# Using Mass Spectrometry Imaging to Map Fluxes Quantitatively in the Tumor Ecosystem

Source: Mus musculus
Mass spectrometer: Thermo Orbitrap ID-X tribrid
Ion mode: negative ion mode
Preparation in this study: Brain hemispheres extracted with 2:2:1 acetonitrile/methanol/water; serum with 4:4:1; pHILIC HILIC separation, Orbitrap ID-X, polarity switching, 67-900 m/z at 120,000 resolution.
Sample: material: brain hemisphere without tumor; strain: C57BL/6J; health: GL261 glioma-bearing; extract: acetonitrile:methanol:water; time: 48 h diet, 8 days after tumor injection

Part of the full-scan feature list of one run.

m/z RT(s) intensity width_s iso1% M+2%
157.123 796 4.4e3 29 - -
320.886 796 4.4e3 25 - -
171.960 796 4.2e3 14 - -
128.980 796 4.1e3 17 - -
376.907 796 4.1e3 17 - -
484.851 796 4.0e3 21 - -
181.009 796 3.9e3 15 - -
100.002 796 3.7e3 14 - -
718.762 796 3.6e3 14 - -
559.816 796 3.5e3 14 - -
85.030 796 3.3e3 27 - -
250.940 796 2.7e3 19 - -
356.904 796 2.4e3 23 - -
168.973 796 2.4e3 23 - -
368.383 796 2.4e3 17 50 -
453.851 796 2.4e3 14 - -
206.950 796 2.2e3 21 - -
309.951 796 2.1e3 15 - -
278.900 796 2.1e3 33 - -
482.870 796 2.1e3 14 - -
654.791 796 1.8e3 10 - -
114.936 796 1.7e3 14 - -
162.958 798 2.4e4 8 11 9
612.793 798 1.0e4 15 9 -
98.022 798 7.9e3 17 - -
824.729 798 6.5e3 15 - -
142.996 798 4.8e3 21 - -
268.918 798 2.9e3 14 - -
146.980 798 2.6e3 25 - -
348.387 798 2.5e3 14 47 -
665.780 798 2.3e3 8 - -
230.948 798 2.1e3 14 - -
280.895 798 2.1e3 19 - -
642.780 798 1.7e3 17 - -
116.959 800 7.0e3 8 - -
164.976 800 5.3e3 10 - -
536.816 800 3.6e3 10 - -
99.043 800 3.0e3 19 - -
416.901 800 2.8e3 6 - -
146.966 800 2.2e3 17 - -
178.928 800 2.0e3 37 - -
468.842 800 1.8e3 12 - -
92.022 802 6.6e3 8 - -
101.981 802 1.8e3 25 - -
204.913 804 3.1e4 8 5 13
182.931 804 3.0e4 8 - -
138.941 804 1.2e4 8 - -
408.855 804 4.4e3 10 - -
107.934 804 4.0e3 19 - -
375.869 804 3.8e3 10 - -
355.873 804 3.5e3 10 - -
180.952 804 2.9e3 8 - -
522.806 804 2.7e3 14 - -
350.870 806 1.6e4 8 - -
416.842 806 1.3e4 10 - -
178.934 806 1.2e4 8 - -
95.980 806 6.8e3 24 - -
162.947 806 6.1e3 8 - -
118.957 806 5.6e3 8 - -
88.040 806 5.5e3 19 - -
83.025 806 5.5e3 10 - -
94.993 806 5.4e3 29 - -
96.978 806 5.2e3 47 - -
75.009 806 3.7e3 17 - -
456.835 806 3.6e3 10 - -
158.969 806 2.5e3 14 - -
446.823 806 2.3e3 8 - -
114.936 806 1.9e3 10 - -
500.824 806 1.8e3 10 - -
381.855 806 1.7e3 8 - -
76.970 808 3.7e4 21 - -
72.970 808 2.7e4 8 - -
310.878 808 2.2e4 10 - -
105.936 808 1.1e4 47 - -
366.844 808 1.1e4 8 - -
432.816 808 9.5e3 8 - -
274.887 808 8.5e3 10 - -
174.953 808 7.6e3 14 - -
288.896 808 5.8e3 12 - -
125.900 808 5.6e3 35 - -
114.980 808 5.1e3 8 - -
284.898 808 4.1e3 8 - -
266.914 808 4.0e3 8 - -
380.852 808 3.6e3 8 - -
102.056 808 3.5e3 63 - -
200.942 808 2.8e3 10 - -
246.904 808 2.7e3 10 - -
124.040 808 2.5e3 19 - -
220.945 808 1.8e3 8 - -
286.917 808 1.8e3 10 - -
260.880 810 3.3e4 8 - -
326.851 810 1.7e4 10 - -
236.859 810 1.7e4 14 - -
180.952 810 1.2e4 12 - -
448.790 810 7.2e3 8 - -
100.965 810 7.1e3 10 - -
234.895 810 6.6e3 10 - -
166.936 810 6.1e3 12 - -
382.818 810 6.0e3 6 - -
244.932 810 4.3e3 12 - -
304.870 810 3.7e3 10 - -
296.895 810 3.7e3 10 - -
262.878 810 3.7e3 8 - -
154.947 810 2.7e3 18 - -
356.832 810 2.6e3 10 - -
140.939 810 2.2e3 10 - -
396.825 810 2.1e3 8 - -
252.905 810 2.0e3 8 - -
342.825 812 1.2e4 10 - -
154.915 812 1.2e4 10 - -
194.908 812 9.7e3 10 - -
290.861 812 7.9e3 10 - -
144.954 812 7.1e3 8 - -
161.953 812 6.5e3 8 - -
282.888 812 5.0e3 12 - -
398.792 812 3.9e3 8 - -
464.764 812 3.8e3 8 - -
344.824 812 2.7e3 8 - -
412.799 812 2.5e3 8 - -
127.897 812 2.4e3 47 - -
158.950 812 2.2e3 23 - -
114.936 812 1.8e3 14 - -
276.854 814 2.1e4 18 - -
72.969 814 1.3e4 8 - -
358.799 814 8.1e3 20 - -
320.844 814 6.3e3 12 - -
220.884 814 6.3e3 14 - -
93.001 814 4.4e3 8 - -
278.852 814 4.3e3 12 - -
480.737 814 3.7e3 8 - -
75.962 814 3.6e3 25 - -
262.904 814 2.8e3 18 - -
360.797 814 2.7e3 20 - -
420.800 814 2.6e3 20 - -
496.711 814 2.3e3 18 - -
220.882 814 1.9e3 12 - -
97.984 814 1.8e3 18 - -
112.986 816 1.1e4 8 - -
160.946 816 8.4e3 23 - -
83.025 816 6.3e3 28 - -
173.496 816 5.2e3 38 - -
160.945 816 3.9e3 12 - -
139.975 816 2.6e3 22 - -
154.915 818 2.1e4 14 - -
100.965 818 1.5e4 18 - -
173.495 818 5.2e3 20 - -
121.041 818 3.5e3 27 - -
95.985 818 2.7e3 16 - -
82.030 818 2.1e3 18 - -
258.927 818 1.9e3 18 - -
95.986 820 2.3e4 20 - -
260.906 820 2.0e4 20 - -
114.980 820 1.8e4 20 - -
336.817 820 1.0e4 18 - -
196.926 820 8.6e3 18 - -
374.773 820 7.3e3 16 - -
294.826 820 5.5e3 16 - -
74.968 820 5.2e3 18 - -
182.910 820 4.0e3 20 - -
438.773 820 2.0e3 14 - -
458.757 820 1.7e3 14 - -
158.970 822 1.4e4 22 - -
210.882 822 4.8e3 20 - -
156.914 822 2.8e3 18 - -
74.991 822 2.3e3 41 - -
240.857 822 1.7e3 16 - -
116.929 824 3.3e4 8 - -
292.828 824 1.9e4 18 - -
214.911 824 7.2e3 28 - -
436.774 824 6.3e3 18 - -
338.815 824 3.3e3 16 - -
414.765 824 2.7e3 20 - -
376.771 824 2.6e3 18 - -
474.729 824 2.0e3 14 - -
296.874 824 2.0e3 18 - -
306.835 825 7.6e3 20 - -
312.869 825 6.2e3 24 - -
88.040 825 5.6e3 20 - -
272.892 825 5.1e3 28 - -
116.962 825 4.2e3 14 - -
350.825 825 3.7e3 16 - -
298.861 825 3.4e3 20 - -
160.954 825 3.1e3 14 - -
116.963 825 3.1e3 8 - -
130.087 825 2.7e3 33 - -
93.009 825 2.0e3 14 - -
308.833 825 1.9e3 12 - -
116.964 825 1.9e3 18 - -
310.890 825 1.8e3 22 - -
97.041 825 1.7e3 12 - -
117.955 825 1.7e3 8 - -
76.970 827 3.6e4 16 - -
250.869 827 7.8e3 22 - -
94.990 827 6.1e3 12 - -
87.009 827 5.6e3 12 - -
125.900 827 5.2e3 18 - -
166.054 827 4.7e3 45 - -
99.020 827 3.9e3 18 - -
388.781 827 3.7e3 16 - -
75.962 827 3.4e3 12 - -
